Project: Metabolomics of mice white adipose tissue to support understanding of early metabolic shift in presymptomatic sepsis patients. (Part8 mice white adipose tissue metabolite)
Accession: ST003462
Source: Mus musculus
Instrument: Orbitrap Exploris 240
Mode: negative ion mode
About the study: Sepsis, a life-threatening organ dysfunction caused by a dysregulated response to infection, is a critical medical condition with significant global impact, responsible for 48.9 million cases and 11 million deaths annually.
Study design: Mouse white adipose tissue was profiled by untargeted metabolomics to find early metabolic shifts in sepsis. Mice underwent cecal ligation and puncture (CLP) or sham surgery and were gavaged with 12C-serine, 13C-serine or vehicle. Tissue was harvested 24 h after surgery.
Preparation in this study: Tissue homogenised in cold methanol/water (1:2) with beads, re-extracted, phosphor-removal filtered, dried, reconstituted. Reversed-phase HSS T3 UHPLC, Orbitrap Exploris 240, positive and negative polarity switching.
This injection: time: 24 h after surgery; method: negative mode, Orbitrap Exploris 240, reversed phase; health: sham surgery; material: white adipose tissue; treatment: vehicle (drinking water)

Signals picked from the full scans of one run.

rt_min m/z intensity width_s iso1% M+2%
5.54 241.083 2.2e5 3 - -
5.54 321.001 2.1e5 3 - -
5.54 376.011 1.8e5 5 - -
5.54 355.076 1.8e5 4 17 -
5.54 386.040 1.6e5 5 - -
5.55 307.016 7.2e5 5 - -
5.55 296.987 2.2e5 5 - -
5.55 309.013 2.0e5 5 - -
5.55 316.038 2.0e5 3 - -
5.55 298.984 1.6e5 5 - -
5.56 126.881 3.9e5 4 - -
5.56 436.118 2.1e5 2 - -
5.57 206.973 1.1e6 93 5 -
5.57 160.842 5.9e5 10 4 104
5.57 128.878 2.6e5 10 - -
5.57 308.994 2.5e5 3 - -
5.57 164.836 2.1e5 11 - -
5.58 170.833 1.7e5 74 - -
5.60 225.897 1.8e6 91 - -
5.60 207.931 2.7e5 39 - -
5.60 129.936 2.6e5 3 - -
5.60 197.902 2.5e5 56 - -
5.64 102.949 3.3e5 3 - -
5.66 219.845 2.8e5 73 - -
5.68 68.996 6.0e5 7 - -
5.68 102.949 3.4e5 15 - -
5.71 127.870 9.9e5 53 - -
5.72 215.869 1.6e6 72 - -
5.72 217.866 1.1e6 73 - -
5.72 205.840 6.0e5 68 - -
5.72 161.850 2.5e5 60 - -
5.72 209.834 2.0e5 37 - -
5.72 219.863 1.8e5 68 - -
5.73 221.842 1.9e5 73 - -
5.79 306.992 7.1e5 4 - -
5.79 271.015 3.3e5 4 - -
5.79 342.968 3.0e5 4 - -
5.79 308.989 2.0e5 3 - -
5.79 344.965 1.9e5 3 - -
5.80 218.103 1.6e6 4 9 -
5.86 201.124 1.6e5 3 - -
5.96 172.991 5.9e5 3 - -
5.98 125.873 1.5e6 59 - -
5.98 207.837 6.3e5 66 - -
5.98 227.894 5.6e5 75 - -
5.98 163.847 2.5e5 66 - -
5.98 129.867 1.6e5 74 - -
6.00 68.996 7.0e5 15 - -
6.14 229.874 2.9e5 84 - -
6.16 102.949 3.3e5 8 - -
6.17 126.881 3.5e5 66 - -
6.17 239.903 1.7e5 94 - -
6.19 68.996 8.6e5 11 - -
6.20 187.861 2.2e5 49 - -
6.20 197.890 1.7e5 82 - -
6.22 129.056 1.6e5 3 - -
6.23 170.871 3.7e5 93 - -
6.32 229.156 5.6e5 3 11 -
6.32 102.949 3.2e5 17 - -
6.36 68.996 8.1e5 3 - -
6.44 235.926 1.6e6 103 - -
6.44 238.875 1.9e5 73 - -
6.44 148.879 1.7e5 74 - -
6.45 135.902 1.6e6 92 - -
6.45 211.918 5.6e5 93 - -
6.45 137.899 4.9e5 93 - -
6.53 230.997 2.4e6 3 7 5
6.53 68.996 9.3e5 6 - -
6.59 187.007 2.2e5 3 - -
6.61 125.873 1.2e6 7 - -
6.61 201.889 2.2e5 53 - -
6.62 167.928 2.9e5 72 - -
6.62 213.915 1.9e5 66 - -
6.63 192.993 1.9e5 70 - -
6.64 243.890 1.7e5 59 - -
6.65 102.949 3.3e5 18 - -
6.67 68.996 1.0e6 11 - -
6.71 172.868 2.6e5 95 - -
6.71 193.877 2.2e5 58 - -
6.71 185.845 2.0e5 57 - -
6.71 149.887 1.7e5 58 - -
6.72 183.848 2.7e5 56 - -
6.77 136.910 3.7e5 76 - -
6.78 68.996 1.2e6 5 - -
6.78 974.820 1.7e5 3 - -
6.81 929.133 4.9e5 3 155 -
6.81 513.200 2.7e5 3 29 -
6.82 248.887 1.6e5 69 - -
6.84 186.114 4.6e5 3 8 -
6.86 100.934 3.7e5 7 - -
6.86 180.973 3.6e5 91 - -
6.91 289.141 1.6e5 3 - -
6.92 556.274 1.9e5 3 - -
6.93 100.934 6.2e5 5 - -
6.94 348.193 7.1e5 3 17 -
6.95 68.996 1.3e6 10 - -
6.96 660.842 4.0e5 3 83 -
6.96 683.845 2.5e5 3 72 -
6.96 384.175 1.6e5 3 - -
7.00 171.066 2.0e5 3 - -
